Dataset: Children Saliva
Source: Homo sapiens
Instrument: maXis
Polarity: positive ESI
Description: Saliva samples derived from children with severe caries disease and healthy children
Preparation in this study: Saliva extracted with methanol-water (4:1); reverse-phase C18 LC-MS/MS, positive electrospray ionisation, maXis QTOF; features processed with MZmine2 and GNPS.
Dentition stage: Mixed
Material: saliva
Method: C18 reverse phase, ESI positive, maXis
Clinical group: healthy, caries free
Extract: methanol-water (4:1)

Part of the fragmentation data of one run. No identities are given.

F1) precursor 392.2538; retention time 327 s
mz,intensity
392.259,999
378.228,151
374.250,227
360.022,164
359.231,186
329.173,181
318.242,203
317.161,173
309.197,264
308.201,934
293.259,190
271.206,177
267.225,170
229.133,179
211.097,210
207.096,234
177.087,203
167.034,186

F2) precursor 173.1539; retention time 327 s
mz,intensity
173.155,999
150.819,44
150.013,496
149.939,209
132.005,262
131.930,632
89.059,319
88.975,269

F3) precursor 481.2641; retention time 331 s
mz,intensity
436.023,249
434.898,266
413.987,227
405.224,288
379.193,213
364.179,470
315.182,216
313.189,249
285.180,210
283.150,999
282.283,232
270.138,219
221.066,232
209.111,249
207.095,637
193.089,249
177.091,860
163.070,321

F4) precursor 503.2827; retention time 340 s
mz,intensity
464.392,290
460.126,204
458.817,193
418.227,295
417.720,196
395.205,262
368.267,265
313.154,312
295.188,218
284.153,466
283.149,519
269.134,403
269.074,210
260.164,201
208.106,221
207.102,290
177.088,999
163.080,262

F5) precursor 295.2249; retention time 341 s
mz,intensity
295.223,999
293.207,284
293.171,241
281.052,147
277.206,202
266.025,189
255.146,250
252.938,238
237.228,165
221.199,110
219.104,177
209.150,180
190.170,278
184.178,174
163.097,217
153.958,116
153.091,290
115.964,205

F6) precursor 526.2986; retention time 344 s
mz,intensity
524.099,76
498.046,101
467.190,129
463.159,94
435.282,187
393.230,115
355.163,100
354.987,94
327.084,103
325.200,125
308.129,84
255.148,552
255.109,144
223.134,92
211.130,181
192.085,222
191.109,193
191.085,999

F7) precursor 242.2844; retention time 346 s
mz,intensity
242.281,999
205.198,143
199.993,85
159.980,136
159.908,108
126.052,94
125.056,113
109.088,134

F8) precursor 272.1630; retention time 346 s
mz,intensity
255.182,108
250.119,109
221.188,49
192.082,78
191.084,999
177.163,103
165.073,19

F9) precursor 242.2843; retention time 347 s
mz,intensity
242.282,999
176.959,182

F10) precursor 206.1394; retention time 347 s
mz,intensity
206.136,999
195.075,95
188.088,102
187.999,68
184.970,109
183.170,24
165.099,143
157.987,49

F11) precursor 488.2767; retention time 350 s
mz,intensity
461.195,180
381.702,180
359.200,376
316.178,174
315.178,364
298.172,180
284.157,310
283.153,951
269.138,200
257.151,532
253.145,509
239.124,166
237.115,250
223.134,206
207.098,745
178.089,268
177.088,999
163.071,330

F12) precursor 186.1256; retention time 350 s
mz,intensity
186.125,999
145.954,214
143.994,246
143.945,91
117.978,390

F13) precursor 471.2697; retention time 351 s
mz,intensity
468.849,30
427.210,37
425.218,34
393.138,40
366.939,34
353.988,40
319.198,31
277.158,33
270.259,37
270.229,59
269.230,194
269.184,41
268.338,40
268.281,51
268.227,999
227.092,42
187.022,40
100.039,268

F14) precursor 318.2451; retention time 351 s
mz,intensity
318.241,999
316.225,387
303.291,306
298.930,300
276.025,578
259.199,347
225.119,312
221.112,393
217.044,358
110.072,341

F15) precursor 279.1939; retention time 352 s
mz,intensity
263.237,328
263.194,319
261.223,188
243.207,680
210.151,314
203.066,280
201.160,357
195.145,343
191.142,526
165.163,208
135.121,521
123.113,328
123.084,362
95.089,531
81.084,367
81.070,999

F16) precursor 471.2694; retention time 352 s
mz,intensity
428.218,35
428.177,40
409.871,40
385.257,51
344.035,32
331.920,41
269.263,44
269.231,273
268.229,999
253.143,49
211.016,39
207.028,42
198.105,49
189.028,36
181.082,37
123.080,47
100.037,175
84.043,81

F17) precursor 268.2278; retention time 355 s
mz,intensity
268.230,999
249.217,164
207.172,78
199.083,102
155.047,121
140.148,111
125.095,92
113.063,207
107.083,240
100.056,109
100.028,156
97.101,157
87.071,173
84.047,128

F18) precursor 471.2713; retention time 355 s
mz,intensity
452.315,34
425.131,44
408.984,46
295.194,39
283.149,37
279.201,33
269.229,245
269.176,48
268.226,999
255.123,45
254.034,37
240.893,39
228.126,37
192.027,38
102.041,42
101.070,42
100.041,141
82.026,37

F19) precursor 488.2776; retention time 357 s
mz,intensity
477.248,138
403.219,105
377.210,116
359.204,387
329.193,160
316.177,92
315.179,270
285.171,174
284.150,116
283.153,826
269.131,186
253.139,711
239.123,151
237.109,114
236.964,108
208.099,173
207.100,992
177.089,999

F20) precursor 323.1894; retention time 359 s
mz,intensity
321.243,854
309.202,115
308.268,120
307.257,106
307.218,95
287.221,114
266.088,103
233.118,103
198.974,49
155.001,560
136.991,999
113.133,278
99.111,44
86.106,129
85.099,510
80.948,80

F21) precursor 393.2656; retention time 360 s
mz,intensity
393.261,999
391.248,79
378.395,57
377.327,60
357.243,53
337.226,53
315.116,59
289.144,71
283.158,107
223.149,82
207.098,85
207.074,70
186.083,57
177.088,90
169.198,53
141.013,60
137.122,81
97.074,63

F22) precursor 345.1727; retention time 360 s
mz,intensity
345.176,999
343.221,283
287.079,179
248.173,294
237.145,211
208.117,326
185.193,236
184.179,294
176.982,175
176.950,186
109.099,322

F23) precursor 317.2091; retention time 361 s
mz,intensity
317.213,999
315.239,116
292.904,105
275.757,74
273.117,44
256.110,119
248.020,104
235.806,57
230.044,64
153.171,85
111.119,99

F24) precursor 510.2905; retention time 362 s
mz,intensity
467.158,102
408.235,112
385.315,111
364.675,89
361.213,90
360.210,102
359.205,202
348.219,94
329.201,118
313.167,102
283.150,759
253.137,243
237.102,116
208.113,96
207.098,428
178.091,201
177.088,999
79.036,131

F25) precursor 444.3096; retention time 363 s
mz,intensity
419.226,91
403.092,85
401.246,90
400.255,333
399.255,999
392.172,98
390.177,77
388.279,92
379.154,73
367.164,85
353.122,91
315.174,116
299.160,131
226.092,75
225.011,89
200.993,77
199.069,137
164.999,73

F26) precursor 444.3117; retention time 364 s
mz,intensity
419.262,127
417.175,109
403.034,101
401.258,170
400.262,111
399.247,999
390.193,129
378.860,93
365.251,135
362.928,200
361.149,166
335.186,131
325.271,176
299.158,328
292.830,127
235.942,158
233.997,144
172.038,115

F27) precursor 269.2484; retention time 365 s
mz,intensity
256.202,548
251.245,741
238.101,312
233.225,720
228.238,602
216.960,602
209.231,645
207.210,731
137.131,870
136.121,709
123.120,999
111.114,838
109.105,977
99.080,462

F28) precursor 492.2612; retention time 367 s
mz,intensity
492.262,999
470.996,179
448.153,166
428.134,134
410.961,115
403.124,118
395.224,122
381.071,127
366.167,170
355.215,136
351.129,216
326.066,223
324.065,488
309.022,149
261.169,129
237.109,115
182.952,124
150.091,133

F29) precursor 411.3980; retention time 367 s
mz,intensity
411.395,999
409.412,159
409.300,43
393.287,57
388.154,39
385.122,79
369.054,36
364.235,28
354.194,30
353.188,41
327.010,55
287.041,28
256.258,121
251.217,47
247.236,35
229.000,37
189.020,77
137.133,84

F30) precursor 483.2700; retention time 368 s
mz,intensity
467.327,51
411.247,53
357.160,55
301.143,65
293.211,114
270.228,99
269.229,105
268.225,999
268.186,53
226.107,59
217.045,64
216.050,59
206.036,89
171.176,58
161.100,51
131.079,58
100.039,53
100.024,54
